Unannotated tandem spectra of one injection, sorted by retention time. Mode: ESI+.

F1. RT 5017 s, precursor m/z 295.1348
mz 237.071 intensity 999; mz 277.149 intensity 782; mz 235.101 intensity 110; mz 259.191 intensity 100; mz 278.118 intensity 88; mz 249.253 intensity 82; mz 123.071 intensity 77; mz 177.113 intensity 63; mz 207.107 intensity 56; mz 137.047 intensity 52
mz 253.162 intensity 49; mz 267.246 intensity 41; mz 181.111 intensity 39; mz 157.069 intensity 39; mz 151.132 intensity 37; mz 165.156 intensity 34; mz 209.104 intensity 33; mz 99.073 intensity 31

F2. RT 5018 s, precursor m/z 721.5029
mz 184.072 intensity 999; mz 185.076 intensity 152; mz 123.041 intensity 66; mz 100.111 intensity 52; mz 181.083 intensity 46; mz 528.457 intensity 40; mz 665.612 intensity 36; mz 505.550 intensity 36; mz 170.020 intensity 35; mz 196.225 intensity 35
mz 255.118 intensity 35; mz 138.001 intensity 35; mz 510.832 intensity 34; mz 501.073 intensity 34; mz 127.028 intensity 34; mz 257.142 intensity 34; mz 480.908 intensity 32

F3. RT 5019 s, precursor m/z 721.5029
mz 703.586 intensity 999; mz 661.628 intensity 669; mz 184.038 intensity 313; mz 663.558 intensity 296; mz 591.440 intensity 295; mz 647.519 intensity 273; mz 517.422 intensity 232; mz 633.483 intensity 185; mz 645.519 intensity 155; mz 573.567 intensity 150
mz 531.384 intensity 144; mz 704.574 intensity 140; mz 589.487 intensity 139; mz 685.686 intensity 134; mz 459.223 intensity 122; mz 485.439 intensity 116; mz 643.626 intensity 114; mz 676.694 intensity 111

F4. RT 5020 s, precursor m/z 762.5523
mz 100.112 intensity 999; mz 184.072 intensity 916; mz 551.326 intensity 144; mz 607.388 intensity 110; mz 495.264 intensity 78; mz 185.076 intensity 42; mz 663.447 intensity 30

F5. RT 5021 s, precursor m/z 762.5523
mz 663.486 intensity 999; mz 183.985 intensity 177; mz 607.403 intensity 88; mz 744.734 intensity 70; mz 577.534 intensity 36

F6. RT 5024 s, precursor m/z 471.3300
mz 453.383 intensity 999; mz 454.331 intensity 504; mz 271.247 intensity 475; mz 411.214 intensity 438; mz 383.174 intensity 401; mz 270.156 intensity 361; mz 397.230 intensity 320; mz 281.154 intensity 261; mz 325.194 intensity 202; mz 413.239 intensity 198
mz 283.016 intensity 174; mz 331.328 intensity 169; mz 339.149 intensity 162; mz 267.113 intensity 150; mz 311.174 intensity 150; mz 341.204 intensity 146; mz 330.226 intensity 146; mz 223.145 intensity 135

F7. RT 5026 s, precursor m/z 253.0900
mz 168.983 intensity 999; mz 108.926 intensity 457; mz 211.030 intensity 247; mz 132.962 intensity 162; mz 126.937 intensity 114; mz 195.035 intensity 65; mz 100.112 intensity 52; mz 116.967 intensity 50; mz 235.167 intensity 48; mz 179.067 intensity 48
mz 217.158 intensity 40; mz 150.973 intensity 39; mz 195.099 intensity 32

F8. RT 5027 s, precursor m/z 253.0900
mz 210.984 intensity 999; mz 235.189 intensity 583; mz 195.034 intensity 204; mz 192.965 intensity 170; mz 217.158 intensity 119; mz 168.914 intensity 68; mz 179.168 intensity 56; mz 207.146 intensity 48; mz 197.247 intensity 39; mz 236.082 intensity 38
mz 177.176 intensity 38; mz 210.200 intensity 32

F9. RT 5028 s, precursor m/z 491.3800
mz 473.369 intensity 999; mz 431.352 intensity 301; mz 403.310 intensity 210; mz 433.384 intensity 183; mz 474.339 intensity 177; mz 417.356 intensity 116; mz 435.274 intensity 108; mz 450.181 intensity 93; mz 455.357 intensity 76; mz 392.362 intensity 69
mz 449.433 intensity 67; mz 446.419 intensity 66; mz 447.337 intensity 64; mz 482.986 intensity 62; mz 319.266 intensity 58; mz 391.363 intensity 57; mz 445.496 intensity 56; mz 379.192 intensity 55

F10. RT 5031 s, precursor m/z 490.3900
mz 472.431 intensity 999; mz 473.342 intensity 678; mz 391.336 intensity 668; mz 445.221 intensity 412; mz 430.281 intensity 286; mz 449.883 intensity 252; mz 455.217 intensity 231; mz 432.295 intensity 177; mz 454.121 intensity 146; mz 471.720 intensity 139
mz 431.195 intensity 109; mz 401.454 intensity 107; mz 433.290 intensity 105; mz 446.273 intensity 83; mz 123.071 intensity 79; mz 402.176 intensity 72; mz 456.286 intensity 69; mz 462.433 intensity 66

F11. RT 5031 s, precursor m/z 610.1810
mz 355.068 intensity 999; mz 285.008 intensity 341; mz 221.083 intensity 290; mz 299.060 intensity 217; mz 149.044 intensity 173; mz 281.050 intensity 159; mz 239.094 intensity 143; mz 283.262 intensity 122; mz 400.983 intensity 117; mz 415.035 intensity 78
mz 418.993 intensity 70; mz 266.998 intensity 57; mz 344.974 intensity 53; mz 167.055 intensity 41; mz 100.112 intensity 34

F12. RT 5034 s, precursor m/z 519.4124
mz 501.494 intensity 999; mz 459.351 intensity 288; mz 502.517 intensity 235; mz 445.279 intensity 191; mz 461.462 intensity 165; mz 483.572 intensity 144; mz 387.226 intensity 143; mz 327.307 intensity 123; mz 460.843 intensity 118; mz 431.426 intensity 103
mz 443.341 intensity 102; mz 420.352 intensity 93; mz 475.397 intensity 90; mz 255.154 intensity 84; mz 313.229 intensity 82; mz 500.654 intensity 79; mz 503.257 intensity 78; mz 371.266 intensity 72

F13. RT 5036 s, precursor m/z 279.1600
mz 205.034 intensity 999; mz 261.207 intensity 710; mz 148.991 intensity 220; mz 243.143 intensity 159; mz 221.231 intensity 99; mz 167.002 intensity 95; mz 237.175 intensity 95; mz 219.206 intensity 70; mz 233.161 intensity 60; mz 223.207 intensity 52
mz 123.060 intensity 50; mz 262.269 intensity 49; mz 177.142 intensity 44; mz 203.156 intensity 41; mz 251.207 intensity 38; mz 179.143 intensity 35; mz 163.104 intensity 34; mz 235.202 intensity 34

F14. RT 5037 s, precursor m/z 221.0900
mz 221.087 intensity 999; mz 118.983 intensity 312; mz 161.030 intensity 289; mz 179.040 intensity 81; mz 104.968 intensity 32; mz 116.968 intensity 24; mz 132.999 intensity 22; mz 160.926 intensity 22; mz 102.952 intensity 13

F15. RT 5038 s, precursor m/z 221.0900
mz 203.113 intensity 999; mz 161.022 intensity 373; mz 175.198 intensity 249; mz 179.197 intensity 239; mz 163.125 intensity 173; mz 204.035 intensity 99; mz 178.068 intensity 85; mz 151.119 intensity 78; mz 149.053 intensity 78; mz 133.133 intensity 75
mz 177.157 intensity 71; mz 179.998 intensity 68; mz 125.031 intensity 68; mz 193.206 intensity 56; mz 138.042 intensity 41; mz 159.096 intensity 35; mz 147.067 intensity 34; mz 95.128 intensity 34

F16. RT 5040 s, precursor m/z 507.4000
mz 462.353 intensity 999; mz 489.447 intensity 932; mz 449.988 intensity 269; mz 447.369 intensity 216; mz 490.420 intensity 172; mz 461.470 intensity 170; mz 449.299 intensity 144; mz 471.456 intensity 127; mz 448.473 intensity 110; mz 419.384 intensity 85
mz 433.267 intensity 78; mz 463.252 intensity 76; mz 443.381 intensity 56; mz 253.078 intensity 52; mz 377.274 intensity 49; mz 445.359 intensity 47; mz 277.007 intensity 46; mz 465.247 intensity 45

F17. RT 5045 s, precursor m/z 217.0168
mz 199.066 intensity 999; mz 157.072 intensity 760; mz 173.048 intensity 439; mz 158.058 intensity 373; mz 175.999 intensity 370; mz 155.049 intensity 350; mz 175.121 intensity 345; mz 161.038 intensity 119; mz 200.131 intensity 90; mz 109.019 intensity 81
mz 185.169 intensity 75; mz 147.192 intensity 72; mz 189.143 intensity 64; mz 198.147 intensity 64; mz 114.978 intensity 60; mz 156.157 intensity 59; mz 123.090 intensity 51; mz 159.148 intensity 48

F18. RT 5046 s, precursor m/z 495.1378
mz 258.999 intensity 999; mz 439.185 intensity 292; mz 477.370 intensity 86; mz 476.417 intensity 45; mz 435.281 intensity 44

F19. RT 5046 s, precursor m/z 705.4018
mz 259.064 intensity 999; mz 184.072 intensity 625; mz 469.325 intensity 240; mz 579.355 intensity 137; mz 453.217 intensity 104; mz 705.392 intensity 89; mz 123.041 intensity 82; mz 255.116 intensity 81; mz 181.083 intensity 68; mz 195.098 intensity 53
mz 209.076 intensity 50; mz 692.170 intensity 47; mz 218.103 intensity 43; mz 303.945 intensity 43; mz 219.854 intensity 37; mz 198.133 intensity 36; mz 304.791 intensity 36; mz 508.548 intensity 35

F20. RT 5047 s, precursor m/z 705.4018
mz 469.387 intensity 999; mz 259.034 intensity 568; mz 687.638 intensity 280; mz 579.525 intensity 162; mz 645.560 intensity 131; mz 686.978 intensity 71; mz 617.442 intensity 50; mz 184.024 intensity 49; mz 559.489 intensity 40; mz 631.524 intensity 39
mz 688.683 intensity 38; mz 573.511 intensity 33; mz 603.518 intensity 31

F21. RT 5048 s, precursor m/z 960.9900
mz 943.807 intensity 999; mz 942.704 intensity 194; mz 903.039 intensity 192; mz 900.958 intensity 126; mz 926.018 intensity 122; mz 756.690 intensity 85; mz 925.337 intensity 83; mz 901.845 intensity 75; mz 798.995 intensity 59; mz 755.687 intensity 57
mz 876.487 intensity 55; mz 886.925 intensity 55; mz 766.945 intensity 52; mz 917.784 intensity 46; mz 626.672 intensity 45; mz 841.581 intensity 44; mz 661.778 intensity 41; mz 882.838 intensity 39

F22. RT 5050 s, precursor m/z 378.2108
mz 360.264 intensity 999; mz 361.239 intensity 605; mz 318.219 intensity 268; mz 319.090 intensity 242; mz 97.094 intensity 186; mz 113.005 intensity 176; mz 359.364 intensity 154; mz 320.219 intensity 142; mz 343.219 intensity 137; mz 336.254 intensity 130
mz 100.131 intensity 129; mz 290.165 intensity 127; mz 332.262 intensity 123; mz 137.088 intensity 117; mz 321.321 intensity 116; mz 279.222 intensity 113; mz 248.156 intensity 112; mz 315.364 intensity 109

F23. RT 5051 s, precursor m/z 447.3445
mz 289.078 intensity 999; mz 141.062 intensity 690; mz 307.175 intensity 359; mz 85.113 intensity 169; mz 99.065 intensity 159; mz 148.964 intensity 57

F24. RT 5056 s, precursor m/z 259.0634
mz 241.173 intensity 999; mz 217.115 intensity 814; mz 199.083 intensity 376; mz 185.138 intensity 299; mz 156.991 intensity 252; mz 242.145 intensity 251; mz 203.202 intensity 174; mz 201.123 intensity 134; mz 231.184 intensity 112; mz 240.257 intensity 84
mz 175.155 intensity 76; mz 123.093 intensity 70; mz 135.020 intensity 69; mz 202.020 intensity 63; mz 147.071 intensity 63; mz 187.184 intensity 53; mz 152.132 intensity 51; mz 113.134 intensity 49

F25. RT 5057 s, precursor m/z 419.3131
mz 275.031 intensity 999; mz 127.083 intensity 580; mz 293.091 intensity 230; mz 401.271 intensity 206; mz 85.108 intensity 133; mz 148.925 intensity 130; mz 261.038 intensity 92; mz 289.073 intensity 72; mz 402.208 intensity 50; mz 141.056 intensity 49
mz 363.184 intensity 48; mz 359.104 intensity 46; mz 361.240 intensity 41; mz 113.081 intensity 41; mz 331.332 intensity 35; mz 279.050 intensity 35; mz 345.182 intensity 30

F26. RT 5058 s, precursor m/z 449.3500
mz 449.357 intensity 999; mz 109.101 intensity 87; mz 123.116 intensity 74; mz 431.347 intensity 64; mz 149.023 intensity 60; mz 150.025 intensity 53; mz 111.116 intensity 49; mz 151.146 intensity 43; mz 431.437 intensity 39; mz 95.085 intensity 37
mz 389.221 intensity 35; mz 132.121 intensity 33; mz 93.877 intensity 31; mz 162.901 intensity 29; mz 211.040 intensity 29; mz 263.246 intensity 28; mz 193.082 intensity 28; mz 123.080 intensity 28

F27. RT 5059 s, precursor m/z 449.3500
mz 290.123 intensity 999; mz 291.126 intensity 914; mz 431.309 intensity 910; mz 141.078 intensity 768; mz 142.100 intensity 606; mz 289.019 intensity 354; mz 309.176 intensity 341; mz 308.178 intensity 278; mz 389.321 intensity 255; mz 99.106 intensity 228
mz 143.135 intensity 195; mz 307.185 intensity 124; mz 432.363 intensity 118; mz 100.109 intensity 104; mz 391.303 intensity 97; mz 86.018 intensity 97; mz 149.003 intensity 86; mz 413.365 intensity 80

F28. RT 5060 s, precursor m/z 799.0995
mz 739.459 intensity 999; mz 781.703 intensity 702; mz 780.698 intensity 681; mz 740.601 intensity 430; mz 755.695 intensity 290; mz 741.742 intensity 196; mz 605.187 intensity 179; mz 657.638 intensity 156; mz 184.041 intensity 138; mz 711.771 intensity 136
mz 763.663 intensity 129; mz 782.767 intensity 124; mz 737.727 intensity 121; mz 410.994 intensity 116; mz 762.607 intensity 112; mz 765.667 intensity 110; mz 736.830 intensity 104; mz 653.669 intensity 96

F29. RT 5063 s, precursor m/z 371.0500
mz 328.985 intensity 999; mz 259.149 intensity 809; mz 353.170 intensity 495; mz 355.077 intensity 379; mz 241.122 intensity 317; mz 194.997 intensity 283; mz 129.006 intensity 203; mz 311.058 intensity 202; mz 146.984 intensity 193; mz 294.928 intensity 144
mz 354.196 intensity 86; mz 268.283 intensity 79; mz 297.203 intensity 59; mz 111.109 intensity 54; mz 329.691 intensity 52; mz 313.134 intensity 52; mz 238.218 intensity 51; mz 255.062 intensity 48

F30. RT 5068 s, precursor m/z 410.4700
mz 392.306 intensity 999; mz 217.037 intensity 839; mz 393.291 intensity 431; mz 369.256 intensity 136; mz 352.293 intensity 124; mz 353.249 intensity 104; mz 323.300 intensity 91; mz 100.138 intensity 81; mz 374.457 intensity 75; mz 365.395 intensity 74
mz 279.241 intensity 67; mz 311.287 intensity 65; mz 351.292 intensity 61; mz 237.249 intensity 50; mz 375.341 intensity 49; mz 321.278 intensity 48; mz 364.395 intensity 45; mz 228.220 intensity 44

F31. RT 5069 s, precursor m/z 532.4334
mz 515.336 intensity 999; mz 514.403 intensity 629; mz 433.304 intensity 389; mz 472.409 intensity 124; mz 473.935 intensity 114; mz 497.346 intensity 89; mz 487.396 intensity 76; mz 496.251 intensity 64; mz 403.295 intensity 58; mz 475.453 intensity 57
mz 469.471 intensity 56; mz 399.364 intensity 55; mz 444.315 intensity 53; mz 516.008 intensity 52; mz 457.350 intensity 51; mz 458.425 intensity 49; mz 474.744 intensity 49; mz 486.513 intensity 42

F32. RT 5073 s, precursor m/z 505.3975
mz 487.482 intensity 999; mz 445.384 intensity 297; mz 447.334 intensity 221; mz 496.851 intensity 179; mz 486.513 intensity 177; mz 461.425 intensity 99; mz 460.296 intensity 98; mz 463.457 intensity 98; mz 417.384 intensity 94; mz 469.487 intensity 87
mz 497.594 intensity 86; mz 343.154 intensity 79; mz 429.330 intensity 77; mz 373.299 intensity 60; mz 443.405 intensity 59; mz 431.407 intensity 58; mz 393.182 intensity 56; mz 302.255 intensity 53

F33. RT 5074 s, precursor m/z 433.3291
mz 275.084 intensity 999; mz 289.159 intensity 874; mz 141.061 intensity 670; mz 127.072 intensity 622; mz 320.925 intensity 566; mz 322.927 intensity 419; mz 293.177 intensity 316; mz 85.092 intensity 290; mz 415.364 intensity 287; mz 307.212 intensity 216
mz 99.061 intensity 161; mz 148.964 intensity 152; mz 319.085 intensity 77; mz 210.912 intensity 75; mz 416.246 intensity 64; mz 373.353 intensity 46; mz 345.106 intensity 45; mz 375.276 intensity 38

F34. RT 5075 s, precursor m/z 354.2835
mz 103.051 intensity 999; mz 175.057 intensity 701; mz 337.234 intensity 311

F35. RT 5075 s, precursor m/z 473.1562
mz 195.035 intensity 999; mz 116.968 intensity 381; mz 237.082 intensity 140; mz 103.075 intensity 116; mz 361.155 intensity 102; mz 296.939 intensity 85; mz 255.119 intensity 80; mz 209.076 intensity 65; mz 267.119 intensity 59; mz 123.041 intensity 57
mz 417.216 intensity 52; mz 325.158 intensity 51; mz 341.157 intensity 43; mz 193.082 intensity 43; mz 181.083 intensity 42; mz 305.093 intensity 38; mz 137.056 intensity 35; mz 197.078 intensity 32

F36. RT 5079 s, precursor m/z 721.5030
mz 184.072 intensity 999; mz 185.076 intensity 123; mz 181.084 intensity 61; mz 123.041 intensity 58; mz 100.112 intensity 55; mz 253.138 intensity 45; mz 366.342 intensity 43; mz 211.095 intensity 38; mz 418.720 intensity 36; mz 405.673 intensity 36
mz 125.993 intensity 35; mz 576.750 intensity 35; mz 278.729 intensity 31; mz 672.072 intensity 30

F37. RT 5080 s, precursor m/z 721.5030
mz 661.550 intensity 999; mz 703.691 intensity 998; mz 702.855 intensity 383; mz 575.523 intensity 373; mz 591.455 intensity 360; mz 517.303 intensity 260; mz 647.388 intensity 250; mz 533.386 intensity 242; mz 704.662 intensity 234; mz 184.000 intensity 188
mz 663.424 intensity 158; mz 597.563 intensity 157; mz 664.396 intensity 143; mz 633.544 intensity 141; mz 589.340 intensity 136; mz 489.401 intensity 133; mz 623.579 intensity 125; mz 547.457 intensity 118

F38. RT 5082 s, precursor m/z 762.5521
mz 100.112 intensity 999; mz 184.072 intensity 859; mz 551.326 intensity 140; mz 607.388 intensity 103; mz 495.264 intensity 79; mz 185.076 intensity 36

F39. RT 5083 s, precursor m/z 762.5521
mz 663.484 intensity 999; mz 184.040 intensity 180; mz 607.383 intensity 76; mz 744.777 intensity 74; mz 577.575 intensity 36

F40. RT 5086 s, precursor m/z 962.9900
mz 962.990 intensity 999; mz 945.966 intensity 490; mz 944.958 intensity 343; mz 904.929 intensity 286; mz 927.958 intensity 251; mz 926.983 intensity 181; mz 703.411 intensity 131; mz 902.870 intensity 118; mz 757.638 intensity 101; mz 733.205 intensity 84
mz 881.733 intensity 75; mz 875.240 intensity 69; mz 830.906 intensity 67; mz 831.886 intensity 66; mz 919.960 intensity 64; mz 311.378 intensity 63; mz 791.171 intensity 59; mz 629.524 intensity 58

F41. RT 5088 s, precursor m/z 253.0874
mz 168.983 intensity 999; mz 108.926 intensity 714; mz 132.962 intensity 215; mz 211.030 intensity 192; mz 126.937 intensity 128; mz 116.967 intensity 76; mz 100.112 intensity 73; mz 195.035 intensity 57; mz 179.067 intensity 55; mz 195.099 intensity 47
mz 109.101 intensity 45; mz 150.973 intensity 42; mz 235.165 intensity 33; mz 217.157 intensity 31

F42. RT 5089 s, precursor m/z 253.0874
mz 210.945 intensity 999; mz 235.152 intensity 511; mz 195.067 intensity 172; mz 217.197 intensity 128; mz 193.034 intensity 124; mz 168.963 intensity 102; mz 236.152 intensity 63; mz 207.134 intensity 57; mz 179.067 intensity 46; mz 123.016 intensity 45
mz 165.132 intensity 34; mz 197.147 intensity 32

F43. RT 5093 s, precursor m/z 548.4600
mz 530.395 intensity 999; mz 531.407 intensity 538; mz 449.407 intensity 324; mz 490.277 intensity 279; mz 488.393 intensity 262; mz 489.224 intensity 226; mz 418.233 intensity 169; mz 306.141 intensity 155; mz 512.569 intensity 155; mz 513.275 intensity 126
mz 503.442 intensity 116; mz 491.111 intensity 107; mz 417.183 intensity 105; mz 493.282 intensity 98; mz 448.359 intensity 88; mz 475.399 intensity 86; mz 461.354 intensity 72; mz 486.560 intensity 71

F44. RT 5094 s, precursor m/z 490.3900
mz 472.395 intensity 999; mz 391.346 intensity 846; mz 473.324 intensity 672; mz 445.324 intensity 486; mz 432.376 intensity 250; mz 455.183 intensity 244; mz 430.284 intensity 205; mz 471.752 intensity 171; mz 454.193 intensity 163; mz 405.213 intensity 138
mz 402.183 intensity 134; mz 431.460 intensity 133; mz 373.239 intensity 124; mz 481.725 intensity 114; mz 416.231 intensity 107; mz 450.064 intensity 94; mz 360.143 intensity 92; mz 429.245 intensity 91

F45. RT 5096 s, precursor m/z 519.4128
mz 501.475 intensity 999; mz 459.361 intensity 318; mz 445.269 intensity 211; mz 502.359 intensity 189; mz 461.319 intensity 160; mz 255.139 intensity 125; mz 420.402 intensity 121; mz 503.235 intensity 112; mz 483.524 intensity 111; mz 474.438 intensity 104
mz 313.183 intensity 90; mz 403.285 intensity 85; mz 387.150 intensity 82; mz 500.542 intensity 80; mz 477.336 intensity 77; mz 253.146 intensity 76; mz 195.112 intensity 75; mz 237.136 intensity 74

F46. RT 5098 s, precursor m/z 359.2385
mz 341.250 intensity 999; mz 342.204 intensity 347; mz 299.115 intensity 234; mz 285.170 intensity 185; mz 255.142 intensity 165; mz 313.290 intensity 161; mz 123.106 intensity 149; mz 271.230 intensity 143; mz 303.297 intensity 121; mz 283.325 intensity 120
mz 301.273 intensity 119; mz 315.241 intensity 113; mz 314.263 intensity 113; mz 179.090 intensity 102; mz 323.345 intensity 101; mz 296.174 intensity 85; mz 211.147 intensity 76; mz 317.197 intensity 74

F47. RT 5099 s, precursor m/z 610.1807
mz 355.068 intensity 999; mz 285.008 intensity 289; mz 221.083 intensity 279; mz 299.060 intensity 219; mz 149.044 intensity 163; mz 281.050 intensity 145; mz 239.094 intensity 131; mz 283.262 intensity 130; mz 400.983 intensity 109; mz 415.035 intensity 89
mz 418.994 intensity 66; mz 344.975 intensity 49; mz 167.055 intensity 37; mz 266.998 intensity 36; mz 100.112 intensity 36

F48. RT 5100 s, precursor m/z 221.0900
mz 221.087 intensity 999; mz 118.983 intensity 779; mz 161.030 intensity 491; mz 179.040 intensity 167; mz 104.968 intensity 90; mz 116.968 intensity 61; mz 132.999 intensity 46; mz 102.952 intensity 36; mz 160.926 intensity 27

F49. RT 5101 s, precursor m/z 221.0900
mz 203.117 intensity 999; mz 161.054 intensity 297; mz 175.143 intensity 180; mz 179.131 intensity 170; mz 165.080 intensity 120; mz 163.173 intensity 119; mz 193.128 intensity 97; mz 151.131 intensity 69; mz 204.201 intensity 59; mz 147.159 intensity 56
mz 149.086 intensity 56; mz 123.147 intensity 55; mz 177.223 intensity 40; mz 131.004 intensity 39; mz 109.065 intensity 36; mz 119.039 intensity 35; mz 124.851 intensity 32; mz 185.076 intensity 31

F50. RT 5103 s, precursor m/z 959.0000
mz 941.019 intensity 999; mz 901.011 intensity 823; mz 942.001 intensity 679; mz 899.131 intensity 443; mz 923.032 intensity 264; mz 898.379 intensity 224; mz 659.681 intensity 185; mz 902.138 intensity 174; mz 646.632 intensity 160; mz 839.766 intensity 159
mz 887.219 intensity 152; mz 755.591 intensity 149; mz 900.043 intensity 148; mz 912.660 intensity 144; mz 813.634 intensity 143; mz 828.921 intensity 141; mz 461.180 intensity 135; mz 940.368 intensity 125

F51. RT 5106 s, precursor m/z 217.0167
mz 157.086 intensity 999; mz 199.071 intensity 788; mz 173.101 intensity 588; mz 155.022 intensity 510; mz 175.988 intensity 383; mz 158.031 intensity 365; mz 175.081 intensity 288; mz 185.225 intensity 248; mz 189.149 intensity 224; mz 159.155 intensity 176
mz 115.131 intensity 84; mz 200.121 intensity 82; mz 183.191 intensity 64; mz 143.025 intensity 60; mz 135.064 intensity 58; mz 129.080 intensity 51; mz 111.119 intensity 48; mz 171.129 intensity 44

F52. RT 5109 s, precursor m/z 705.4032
mz 259.063 intensity 999; mz 184.072 intensity 861; mz 327.076 intensity 236; mz 181.083 intensity 174; mz 453.218 intensity 168; mz 123.041 intensity 146; mz 255.117 intensity 114; mz 197.076 intensity 108; mz 195.097 intensity 105; mz 311.180 intensity 83
mz 383.215 intensity 68; mz 293.171 intensity 63; mz 239.124 intensity 60; mz 513.364 intensity 57; mz 181.816 intensity 54

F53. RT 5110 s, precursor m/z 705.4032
mz 469.323 intensity 999; mz 259.002 intensity 508; mz 687.760 intensity 177; mz 579.435 intensity 110; mz 645.452 intensity 99; mz 631.412 intensity 44; mz 184.051 intensity 44; mz 575.375 intensity 44; mz 686.842 intensity 43; mz 647.311 intensity 39
mz 688.611 intensity 36

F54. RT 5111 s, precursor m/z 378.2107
mz 360.286 intensity 999; mz 360.253 intensity 904; mz 109.101 intensity 821; mz 164.106 intensity 802; mz 123.081 intensity 635; mz 97.064 intensity 629; mz 115.074 intensity 626; mz 113.059 intensity 579; mz 99.043 intensity 571; mz 141.091 intensity 496
mz 360.184 intensity 495; mz 260.955 intensity 448; mz 307.285 intensity 413; mz 111.080 intensity 404; mz 104.861 intensity 390; mz 187.174 intensity 384; mz 348.056 intensity 380; mz 187.169 intensity 378

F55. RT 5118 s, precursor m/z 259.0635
mz 216.976 intensity 999; mz 241.212 intensity 813; mz 199.108 intensity 604; mz 242.088 intensity 531; mz 203.150 intensity 329; mz 151.094 intensity 211; mz 171.130 intensity 164; mz 177.097 intensity 164; mz 231.225 intensity 137; mz 175.136 intensity 119
mz 149.114 intensity 111; mz 185.064 intensity 110; mz 201.124 intensity 105; mz 163.163 intensity 83; mz 240.226 intensity 79; mz 223.099 intensity 72; mz 166.981 intensity 69; mz 211.958 intensity 68

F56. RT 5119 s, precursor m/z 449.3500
mz 449.357 intensity 999; mz 123.116 intensity 84; mz 149.022 intensity 74; mz 150.026 intensity 69; mz 109.101 intensity 58; mz 111.116 intensity 45; mz 431.309 intensity 45; mz 137.133 intensity 42; mz 389.239 intensity 36; mz 100.112 intensity 35
mz 163.148 intensity 31; mz 198.020 intensity 28; mz 430.522 intensity 27; mz 161.811 intensity 26; mz 96.879 intensity 26; mz 413.365 intensity 23; mz 225.093 intensity 22

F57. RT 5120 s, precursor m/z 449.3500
mz 290.139 intensity 999; mz 291.117 intensity 936; mz 431.371 intensity 877; mz 141.044 intensity 764; mz 142.058 intensity 645; mz 309.169 intensity 474; mz 289.226 intensity 381; mz 389.273 intensity 337; mz 308.174 intensity 266; mz 99.097 intensity 259
mz 143.040 intensity 173; mz 433.078 intensity 152; mz 413.350 intensity 109; mz 432.309 intensity 101; mz 391.329 intensity 97; mz 307.233 intensity 97; mz 361.319 intensity 92; mz 403.353 intensity 87

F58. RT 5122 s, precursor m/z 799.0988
mz 739.642 intensity 999; mz 781.773 intensity 882; mz 780.739 intensity 493; mz 740.747 intensity 305; mz 755.695 intensity 289; mz 737.591 intensity 160; mz 184.025 intensity 136; mz 753.813 intensity 135; mz 782.839 intensity 132; mz 763.761 intensity 132
mz 605.006 intensity 130; mz 411.132 intensity 126; mz 765.630 intensity 117; mz 429.253 intensity 117; mz 724.685 intensity 108; mz 525.583 intensity 96; mz 762.726 intensity 94; mz 723.086 intensity 94

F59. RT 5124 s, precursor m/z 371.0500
mz 329.011 intensity 999; mz 259.161 intensity 827; mz 353.213 intensity 400; mz 355.150 intensity 383; mz 129.005 intensity 263; mz 241.091 intensity 261; mz 195.041 intensity 245; mz 147.021 intensity 201; mz 311.079 intensity 174; mz 354.232 intensity 80
mz 295.051 intensity 79; mz 268.250 intensity 79; mz 255.205 intensity 65; mz 313.088 intensity 57; mz 223.082 intensity 55; mz 325.300 intensity 52; mz 269.079 intensity 48; mz 297.198 intensity 47

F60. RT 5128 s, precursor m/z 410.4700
mz 410.474 intensity 999; mz 216.963 intensity 113; mz 392.280 intensity 111; mz 393.216 intensity 57; mz 350.248 intensity 33; mz 351.271 intensity 17; mz 352.284 intensity 16; mz 100.080 intensity 13; mz 375.292 intensity 12; mz 311.288 intensity 10
mz 267.121 intensity 10; mz 353.233 intensity 9; mz 374.408 intensity 9; mz 322.170 intensity 8; mz 222.120 intensity 8; mz 369.225 intensity 7; mz 123.102 intensity 7; mz 365.280 intensity 7

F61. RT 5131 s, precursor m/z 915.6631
mz 469.352 intensity 999; mz 897.801 intensity 138; mz 855.729 intensity 68; mz 897.039 intensity 43; mz 857.612 intensity 38; mz 470.420 intensity 31

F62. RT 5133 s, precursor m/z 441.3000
mz 423.314 intensity 999; mz 381.210 intensity 671; mz 424.382 intensity 363; mz 309.145 intensity 303; mz 367.299 intensity 301; mz 315.119 intensity 257; mz 311.220 intensity 244; mz 283.199 intensity 241; mz 269.156 intensity 232; mz 353.280 intensity 225
mz 383.197 intensity 224; mz 405.371 intensity 202; mz 287.274 intensity 193; mz 251.168 intensity 169; mz 395.356 intensity 164; mz 293.122 intensity 159; mz 259.144 intensity 137; mz 195.121 intensity 132

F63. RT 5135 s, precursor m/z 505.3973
mz 487.511 intensity 999; mz 496.915 intensity 288; mz 445.494 intensity 262; mz 488.490 intensity 230; mz 447.223 intensity 184; mz 486.848 intensity 160; mz 459.483 intensity 154; mz 417.423 intensity 80; mz 281.166 intensity 80; mz 470.326 intensity 72
mz 431.309 intensity 67; mz 283.114 intensity 58; mz 460.492 intensity 57; mz 461.505 intensity 56; mz 123.084 intensity 54; mz 469.414 intensity 49; mz 423.136 intensity 49; mz 359.336 intensity 49

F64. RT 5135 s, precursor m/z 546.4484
mz 447.281 intensity 999; mz 529.428 intensity 297; mz 528.477 intensity 192; mz 527.377 intensity 52; mz 486.393 intensity 48; mz 483.178 intensity 30

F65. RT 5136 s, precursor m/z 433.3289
mz 98.984 intensity 999; mz 149.023 intensity 406; mz 210.949 intensity 167; mz 208.952 intensity 124

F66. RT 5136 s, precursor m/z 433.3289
mz 275.108 intensity 999; mz 289.092 intensity 853; mz 141.075 intensity 639; mz 320.935 intensity 613; mz 127.061 intensity 527; mz 322.949 intensity 448; mz 85.120 intensity 279; mz 293.155 intensity 244; mz 307.172 intensity 223; mz 415.368 intensity 165
mz 148.957 intensity 155; mz 99.096 intensity 155; mz 319.031 intensity 78; mz 416.351 intensity 68; mz 211.025 intensity 59; mz 375.256 intensity 40; mz 345.267 intensity 38; mz 239.072 intensity 36

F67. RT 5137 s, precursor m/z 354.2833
mz 103.076 intensity 999; mz 175.054 intensity 693; mz 337.242 intensity 280

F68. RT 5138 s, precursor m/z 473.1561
mz 195.035 intensity 999; mz 237.082 intensity 351; mz 103.075 intensity 228; mz 417.216 intensity 219; mz 296.940 intensity 181; mz 361.155 intensity 173; mz 116.967 intensity 153; mz 267.119 intensity 134; mz 209.077 intensity 102; mz 255.118 intensity 94
mz 195.098 intensity 87; mz 341.156 intensity 84; mz 325.159 intensity 82; mz 123.041 intensity 78; mz 181.083 intensity 74; mz 253.139 intensity 69; mz 104.078 intensity 57; mz 137.056 intensity 52

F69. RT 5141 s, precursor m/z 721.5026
mz 184.072 intensity 999; mz 185.076 intensity 115; mz 123.041 intensity 77; mz 100.112 intensity 55; mz 533.375 intensity 48; mz 590.818 intensity 47; mz 365.968 intensity 45; mz 684.936 intensity 43; mz 269.756 intensity 41; mz 539.534 intensity 40
mz 492.252 intensity 39; mz 628.594 intensity 39; mz 97.100 intensity 38; mz 239.023 intensity 37; mz 591.410 intensity 35; mz 217.112 intensity 34

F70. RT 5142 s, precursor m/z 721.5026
mz 703.599 intensity 999; mz 661.586 intensity 539; mz 591.497 intensity 330; mz 184.112 intensity 252; mz 704.565 intensity 226; mz 647.479 intensity 222; mz 489.437 intensity 190; mz 633.510 intensity 186; mz 533.455 intensity 181; mz 663.444 intensity 176
mz 531.491 intensity 142; mz 485.453 intensity 137; mz 447.302 intensity 131; mz 589.404 intensity 128; mz 578.564 intensity 120; mz 658.725 intensity 115; mz 605.473 intensity 113; mz 623.605 intensity 113

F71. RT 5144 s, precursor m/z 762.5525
mz 100.112 intensity 999; mz 184.072 intensity 889; mz 551.325 intensity 136; mz 607.388 intensity 107; mz 495.263 intensity 76; mz 185.076 intensity 44

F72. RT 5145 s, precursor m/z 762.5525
mz 663.492 intensity 999; mz 184.031 intensity 188; mz 607.442 intensity 103; mz 744.687 intensity 76; mz 577.630 intensity 33

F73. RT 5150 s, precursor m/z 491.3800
mz 473.397 intensity 999; mz 431.337 intensity 334; mz 403.291 intensity 227; mz 474.489 intensity 169; mz 433.333 intensity 140; mz 435.292 intensity 135; mz 455.273 intensity 110; mz 417.206 intensity 110; mz 482.756 intensity 98; mz 392.374 intensity 87
mz 447.431 intensity 80; mz 450.132 intensity 79; mz 449.493 intensity 78; mz 391.177 intensity 74; mz 445.459 intensity 66; mz 377.383 intensity 64; mz 329.179 intensity 63; mz 255.198 intensity 59

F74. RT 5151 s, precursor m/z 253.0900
mz 168.983 intensity 999; mz 108.926 intensity 455; mz 211.030 intensity 235; mz 132.962 intensity 166; mz 126.937 intensity 105; mz 116.968 intensity 54; mz 195.035 intensity 54; mz 150.973 intensity 53; mz 100.112 intensity 52; mz 235.167 intensity 41
mz 195.099 intensity 36; mz 179.067 intensity 35

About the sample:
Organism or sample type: Mus musculus
Instrument: LTQ Orbitrap Velos
Preparation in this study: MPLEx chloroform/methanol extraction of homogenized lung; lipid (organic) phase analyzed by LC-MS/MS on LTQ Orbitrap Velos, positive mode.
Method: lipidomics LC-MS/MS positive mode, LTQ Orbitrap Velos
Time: 7 days
Material: lung
Title: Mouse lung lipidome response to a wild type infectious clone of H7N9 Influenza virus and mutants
